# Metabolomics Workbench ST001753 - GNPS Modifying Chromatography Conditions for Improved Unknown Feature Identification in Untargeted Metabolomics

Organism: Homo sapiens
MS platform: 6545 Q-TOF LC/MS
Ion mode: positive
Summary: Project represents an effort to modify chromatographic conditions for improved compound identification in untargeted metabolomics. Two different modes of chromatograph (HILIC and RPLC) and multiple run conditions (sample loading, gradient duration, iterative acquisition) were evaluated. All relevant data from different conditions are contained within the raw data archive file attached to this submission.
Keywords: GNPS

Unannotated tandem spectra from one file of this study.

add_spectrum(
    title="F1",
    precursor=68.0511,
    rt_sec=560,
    peaks={41.0393: 100, 52.0268: 30, 68.0489: 43}
)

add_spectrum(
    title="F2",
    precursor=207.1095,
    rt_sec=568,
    peaks={53.9915: 6, 65.9626: 3, 86.9515: 3, 92.0238: 4, 123.0741: 8, 132.0450: 13, 132.9718: 20, 133.0483: 17, 135.0635: 7, 137.0409: 6, 150.0860: 9, 150.9640: 5, 160.9902: 20, 161.0423: 100, 162.0398: 15, 163.0511: 13, 175.9698: 5, 179.1132: 14, 190.9973: 3, 207.1066: 30}
)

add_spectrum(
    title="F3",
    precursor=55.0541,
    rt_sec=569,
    peaks={54.9374: 50, 55.0189: 28, 55.0284: 100}
)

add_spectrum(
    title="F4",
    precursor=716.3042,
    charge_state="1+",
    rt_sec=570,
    peaks={210.0493: 11, 247.2265: 3, 269.1244: 100, 399.2354: 4, 400.2412: 4, 448.0316: 4, 470.1619: 66, 471.1707: 11, 489.8680: 9, 492.0468: 3, 493.1339: 6, 515.2102: 6, 515.2600: 92, 516.2644: 12, 537.0729: 8, 594.8313: 6, 612.8716: 4, 622.0751: 5, 662.9058: 5, 662.9397: 4}
)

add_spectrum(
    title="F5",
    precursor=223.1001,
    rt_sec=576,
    peaks={71.9820: 8, 72.9388: 9, 73.9943: 8, 95.0506: 6, 95.0841: 14, 105.0335: 6, 106.0384: 27, 107.0508: 12, 114.0915: 4, 119.0482: 22, 120.0797: 56, 120.9031: 14, 120.9743: 8, 121.0635: 26, 123.0267: 26, 123.0427: 100, 133.9779: 13, 135.9794: 17, 136.0787: 17, 143.9829: 9, 147.0399: 18, 149.0051: 7, 149.9539: 13, 150.0285: 17, 151.1264: 9, 159.0783: 9, 161.9976: 4, 163.0583: 19, 166.0172: 7, 167.0587: 12, 167.8569: 15, 179.0237: 12, 180.0379: 5, 192.9733: 8, 206.0742: 9, 207.0262: 4}
)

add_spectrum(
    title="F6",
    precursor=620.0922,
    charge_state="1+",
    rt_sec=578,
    peaks={80.9478: 10, 162.0213: 3, 224.0257: 20, 258.0065: 8, 259.9574: 3, 306.1195: 10, 318.0563: 4, 334.0236: 6, 347.0730: 6, 374.1242: 8, 375.0554: 5, 379.0405: 9, 380.0169: 5, 394.9705: 10, 418.9911: 2, 419.0555: 32, 433.1141: 10, 434.1518: 3, 439.9846: 2, 441.0355: 7, 441.0651: 6, 441.8513: 7, 441.9424: 3, 442.0042: 5, 442.0338: 15, 442.0952: 2, 483.1761: 3, 483.4080: 5, 533.1935: 5, 540.1731: 8, 580.1616: 5, 582.1675: 6, 599.8887: 3, 602.2997: 2, 611.2278: 3, 620.0903: 100}
)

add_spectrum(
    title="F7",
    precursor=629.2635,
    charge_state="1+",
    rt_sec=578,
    peaks={110.0712: 14, 159.0867: 5, 224.0239: 3, 257.0799: 9, 272.1570: 11, 278.1352: 8, 284.9684: 3, 290.0999: 4, 296.1438: 11, 316.1257: 12, 324.1447: 8, 333.4069: 3, 344.1010: 10, 360.0495: 8, 370.0530: 10, 385.1389: 10, 397.0702: 6, 414.9597: 6, 425.0561: 8, 432.1202: 4, 435.1692: 7, 436.1687: 3, 449.9895: 4, 450.0547: 4, 450.1217: 4, 450.9840: 16, 453.0476: 6, 469.0038: 5, 484.1829: 8, 492.2036: 10, 531.0905: 6, 537.2313: 7, 540.2010: 5, 545.1161: 18, 554.2465: 5, 629.2678: 100}
)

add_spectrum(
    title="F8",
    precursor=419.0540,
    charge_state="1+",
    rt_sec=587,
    peaks={61.0399: 13, 70.0664: 16, 85.1006: 10, 102.1001: 6, 105.0330: 26, 108.0417: 9, 147.1133: 8, 172.0889: 9, 185.0924: 13, 189.0867: 19, 192.0079: 10, 196.0093: 9, 198.0685: 7, 225.9702: 18, 239.9954: 100, 243.1158: 10, 258.0008: 26, 271.0796: 6, 292.9190: 18, 298.6894: 19, 301.1044: 6, 303.0661: 6, 311.0999: 5, 313.9177: 14, 331.0743: 7, 332.1034: 6, 339.8072: 15, 357.0542: 9, 361.1978: 6, 363.0268: 5, 375.0610: 17, 376.0540: 10, 383.1875: 12, 387.9167: 21, 401.0352: 8, 419.0504: 62}
)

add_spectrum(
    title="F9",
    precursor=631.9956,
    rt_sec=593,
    peaks={153.0269: 4, 202.0390: 14, 203.0531: 80, 232.9837: 22, 234.9805: 7, 273.0863: 14, 283.0579: 20, 320.0327: 29, 337.6591: 4, 344.0519: 6, 356.0634: 6, 364.0188: 100, 365.0266: 29, 372.9763: 29, 380.0114: 7, 387.0838: 9, 402.8263: 5, 403.9353: 7, 414.0150: 4, 422.9964: 5, 426.9908: 19, 438.2287: 8, 443.9731: 42, 444.0351: 20, 444.3563: 11, 444.6892: 4, 444.9856: 21, 445.6912: 8, 449.1410: 27, 451.9449: 5, 452.8900: 16, 472.0666: 19, 477.1474: 7, 553.0363: 28, 553.2730: 7, 554.9072: 8}
)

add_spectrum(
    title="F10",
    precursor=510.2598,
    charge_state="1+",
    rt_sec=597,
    peaks={116.1057: 74, 128.1070: 46, 129.1007: 60, 156.0858: 6, 169.0042: 10, 183.1463: 100, 183.1933: 4, 207.1082: 52, 225.0178: 26, 226.1161: 84, 232.9855: 44, 233.0176: 3, 263.1002: 43, 277.9982: 79, 278.0378: 7, 280.1154: 29, 285.1591: 31, 304.9690: 20, 307.0267: 65, 322.1933: 6, 323.0214: 56, 323.0435: 19, 336.1909: 33, 350.1045: 20, 358.1631: 12, 359.0322: 26, 383.1917: 65, 453.2991: 13, 466.2352: 24, 483.2263: 32, 510.2661: 77}
)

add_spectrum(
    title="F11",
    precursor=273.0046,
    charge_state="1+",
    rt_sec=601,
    peaks={57.0693: 93, 85.0472: 55, 85.0623: 34, 86.9889: 32, 96.0434: 46, 108.0391: 30, 110.9901: 75, 113.0038: 45, 114.9438: 46, 127.1288: 35, 129.0009: 100, 129.9964: 37, 135.1179: 43, 138.0346: 27, 144.9549: 39, 148.0289: 32, 150.0583: 71, 152.0007: 31, 154.0845: 47, 157.0259: 38, 160.9482: 38, 163.0046: 38, 163.9886: 81, 164.8716: 66, 165.9915: 40, 167.0252: 42, 169.0238: 36, 183.1870: 41, 184.0405: 85, 198.0163: 56, 210.8747: 27, 211.9933: 40, 213.0309: 88, 230.9125: 48, 241.0792: 30, 258.0423: 28}
)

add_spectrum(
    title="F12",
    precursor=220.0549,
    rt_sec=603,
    peaks={60.0461: 4, 70.0664: 7, 72.9370: 29, 94.9560: 8, 95.0492: 12, 96.0439: 13, 105.0321: 4, 112.9702: 4, 124.0320: 7, 127.0194: 5, 128.0467: 8, 132.0418: 4, 133.0229: 12, 134.0915: 3, 135.0365: 16, 138.0543: 8, 148.9566: 8, 150.9823: 37, 156.0423: 21, 160.9710: 7, 163.9560: 15, 178.9782: 100, 179.0269: 28, 184.0313: 3, 187.9628: 5, 197.0386: 8, 202.0489: 3, 202.0678: 6, 203.0562: 5, 212.0797: 4}
)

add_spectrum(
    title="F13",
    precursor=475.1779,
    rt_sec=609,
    peaks={71.0661: 8, 100.1139: 8, 104.0556: 11, 116.0701: 33, 117.0741: 16, 131.0443: 12, 156.0278: 12, 167.0382: 7, 173.0861: 9, 174.0941: 9, 191.0788: 6, 198.1126: 8, 199.1414: 9, 201.1210: 14, 202.0689: 10, 211.1095: 10, 247.1436: 11, 257.1453: 9, 260.1138: 9, 261.1198: 10, 279.1125: 8, 284.1131: 7, 284.1589: 11, 287.0006: 6, 296.1783: 7, 318.1163: 8, 327.1162: 26, 328.1220: 100, 329.1297: 11, 342.1895: 8, 354.1414: 6, 355.8719: 8, 413.1729: 8, 429.1529: 10, 439.2316: 10, 475.1743: 14}
)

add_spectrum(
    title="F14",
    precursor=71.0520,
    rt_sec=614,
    peaks={42.0353: 42, 43.0184: 43, 43.0547: 100, 43.0779: 4, 53.9378: 42}
)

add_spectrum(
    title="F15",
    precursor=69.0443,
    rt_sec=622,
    peaks={41.0388: 17, 41.1549: 2, 42.0339: 49, 42.4672: 8, 52.9408: 9, 69.0452: 100}
)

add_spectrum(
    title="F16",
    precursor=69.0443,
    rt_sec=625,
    peaks={41.0393: 44, 41.9806: 11, 42.0352: 26, 42.2519: 3, 65.9648: 6, 69.0442: 100}
)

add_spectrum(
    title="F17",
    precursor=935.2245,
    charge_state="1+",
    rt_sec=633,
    peaks={371.0333: 4, 397.6923: 6, 498.1829: 4, 505.2873: 8, 541.8625: 8, 558.1844: 7, 559.1924: 100, 560.2083: 7, 654.9610: 3, 670.0152: 6, 710.3497: 12, 725.3477: 3, 747.1013: 16, 747.2093: 64, 747.2949: 3, 747.7567: 9, 748.1933: 13, 806.9618: 13}
)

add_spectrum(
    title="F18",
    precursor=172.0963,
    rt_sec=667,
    peaks={43.0174: 17, 44.0504: 51, 51.9396: 30, 55.0152: 11, 55.0536: 52, 55.9821: 6, 56.9657: 32, 57.0700: 48, 58.0663: 12, 67.0546: 37, 68.0494: 20, 69.0709: 53, 70.0661: 33, 71.0490: 33, 72.9361: 19, 74.0592: 19, 76.0391: 31, 80.9458: 27, 82.9578: 6, 86.9905: 17, 94.0637: 9, 98.9625: 13, 108.0799: 63, 111.9095: 24, 115.0537: 27, 116.0496: 22, 117.0700: 17, 124.0758: 9, 126.0911: 100, 126.1281: 53, 126.8948: 9, 127.0427: 11, 153.9918: 7, 154.0874: 23, 172.0933: 64}
)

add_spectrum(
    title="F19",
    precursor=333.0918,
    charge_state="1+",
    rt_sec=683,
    peaks={43.0173: 7, 70.0646: 4, 73.0820: 7, 86.0948: 8, 91.0533: 8, 110.0683: 5, 114.0532: 3, 120.0827: 4, 122.0596: 3, 143.1517: 5, 148.0824: 7, 154.0313: 4, 156.0596: 8, 170.0416: 11, 177.0517: 9, 188.1125: 5, 190.0803: 6, 200.1284: 6, 200.9901: 5, 201.0856: 74, 202.0884: 7, 205.0951: 5, 215.0502: 12, 217.0792: 8, 243.0972: 100, 244.0994: 17, 269.0749: 4, 270.1154: 5, 287.1378: 4, 292.0215: 5, 297.1136: 4, 297.1777: 7, 305.0993: 4, 315.1266: 10}
)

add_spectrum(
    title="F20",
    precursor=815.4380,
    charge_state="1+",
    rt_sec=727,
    peaks={110.0711: 6, 150.9765: 9, 189.0904: 9, 197.2032: 2, 214.1514: 5, 507.2657: 3, 507.8540: 16, 507.9199: 1, 507.9462: 1, 661.8944: 2, 718.3839: 5, 726.0695: 3, 768.1270: 2, 808.9454: 5, 815.4351: 100}
)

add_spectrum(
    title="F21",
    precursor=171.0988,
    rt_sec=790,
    peaks={44.0673: 23, 52.9653: 15, 53.9652: 75, 55.0357: 17, 56.9833: 94, 57.0209: 3, 67.0051: 27, 68.9642: 58, 69.0886: 63, 70.0474: 35, 72.0996: 43, 81.0901: 56, 82.9761: 19, 83.1051: 10, 93.9928: 100, 94.9943: 20, 96.9584: 100, 97.9603: 13, 98.9660: 26, 109.0459: 55, 122.9894: 51, 124.1387: 5, 125.0485: 34, 127.0497: 7}
)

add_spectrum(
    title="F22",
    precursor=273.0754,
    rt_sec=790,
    peaks={43.0340: 26, 57.0872: 34, 82.0589: 19, 83.0628: 27, 85.9633: 6, 99.0736: 7, 107.1061: 25, 110.0020: 5, 110.0941: 57, 116.0910: 12, 122.1180: 50, 130.0542: 32, 130.1098: 30, 141.1340: 59, 144.1608: 49, 147.0992: 3, 154.1169: 21, 164.8977: 100, 165.8969: 70, 166.0530: 11, 167.9012: 27, 168.8898: 13, 171.0425: 17, 176.1261: 20, 176.9859: 21, 180.8893: 26, 183.9413: 10, 184.1280: 37, 188.0015: 23, 200.9380: 23, 227.1427: 18, 231.9957: 23, 238.0718: 3, 246.8264: 8, 261.1910: 23}
)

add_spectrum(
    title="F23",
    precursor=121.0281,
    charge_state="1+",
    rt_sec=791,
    peaks={65.0583: 100, 67.0487: 10, 93.0550: 16, 94.0617: 25}
)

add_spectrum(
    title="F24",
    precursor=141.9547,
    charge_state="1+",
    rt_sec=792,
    peaks={56.9606: 100, 97.9897: 13, 100.9534: 12, 115.0752: 4}
)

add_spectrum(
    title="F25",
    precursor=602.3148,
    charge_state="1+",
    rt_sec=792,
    peaks={74.0795: 15, 101.0922: 23, 116.0922: 38, 173.1154: 80, 197.1531: 13, 214.1783: 39, 224.1614: 10, 225.1443: 12, 242.1719: 40, 260.1469: 30, 281.1816: 10, 315.2291: 7, 325.1647: 7, 325.2131: 7, 326.1927: 23, 343.1805: 21, 343.2201: 37, 361.1917: 85, 362.2000: 9, 374.1800: 9, 377.2006: 16, 395.2134: 22, 408.2085: 10, 412.2366: 21, 413.2292: 14, 430.2518: 34, 434.2231: 19, 437.5069: 8, 452.2325: 48, 453.2382: 8, 469.2584: 21, 470.2441: 25, 487.2686: 46, 566.3071: 8, 584.3173: 100, 585.3158: 30}
)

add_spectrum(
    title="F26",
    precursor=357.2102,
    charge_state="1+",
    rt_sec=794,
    peaks={44.0664: 11, 67.0722: 14, 70.0847: 88, 71.1054: 13, 72.0996: 13, 84.1017: 31, 86.1166: 67, 100.0589: 22, 109.0881: 10, 116.0931: 36, 121.1200: 10, 129.1232: 39, 147.1333: 14, 155.1013: 9, 156.0976: 10, 157.1574: 39, 173.1145: 66, 178.1076: 12, 183.0821: 10, 183.1710: 17, 186.1549: 11, 191.1014: 13, 199.1954: 19, 226.1769: 17, 229.1424: 14, 241.0026: 13, 244.1871: 100, 247.2635: 9, 253.0846: 22, 259.0523: 13, 285.1326: 17, 286.2036: 16, 297.1692: 16, 299.0633: 15, 315.1214: 11, 339.1639: 21}
)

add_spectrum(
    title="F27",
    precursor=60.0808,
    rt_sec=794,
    peaks={42.0505: 72, 43.0350: 55, 44.0309: 3, 44.0665: 100, 45.0741: 18}
)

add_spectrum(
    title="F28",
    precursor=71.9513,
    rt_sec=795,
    peaks={42.0504: 59, 43.0581: 10, 43.9697: 9, 44.0666: 32, 55.0723: 64, 56.0676: 44, 57.0757: 100, 71.9478: 14}
)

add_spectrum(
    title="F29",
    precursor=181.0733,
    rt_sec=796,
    peaks={42.0503: 10, 43.0348: 6, 56.0697: 4, 72.9562: 7, 83.0675: 3, 96.0780: 13, 105.0910: 3, 108.0763: 5, 109.0452: 3, 111.0655: 6, 113.0558: 5, 123.1022: 100, 124.0725: 37, 125.0363: 5, 134.9763: 7, 135.1015: 3, 136.0601: 3, 137.1031: 10, 138.0882: 9, 163.0803: 3}
)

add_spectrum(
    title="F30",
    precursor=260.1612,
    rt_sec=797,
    peaks={44.0304: 23, 44.0665: 32, 60.0632: 10, 81.0883: 4, 85.0593: 5, 86.1157: 8, 87.0763: 79, 88.0594: 66, 90.0742: 54, 96.9588: 16, 98.1195: 5, 102.0747: 21, 115.0718: 16, 126.1469: 4, 128.1290: 100, 132.0984: 25, 140.1633: 6, 144.0810: 5, 144.1038: 10, 147.0101: 10, 170.0524: 21, 174.0703: 6, 174.1140: 4, 181.8928: 15, 185.1231: 10, 186.2048: 10, 188.0428: 10, 188.1419: 6, 196.0227: 7, 199.0282: 14, 201.0545: 3, 214.1244: 3, 214.8816: 11, 216.1158: 11, 242.1680: 16}
)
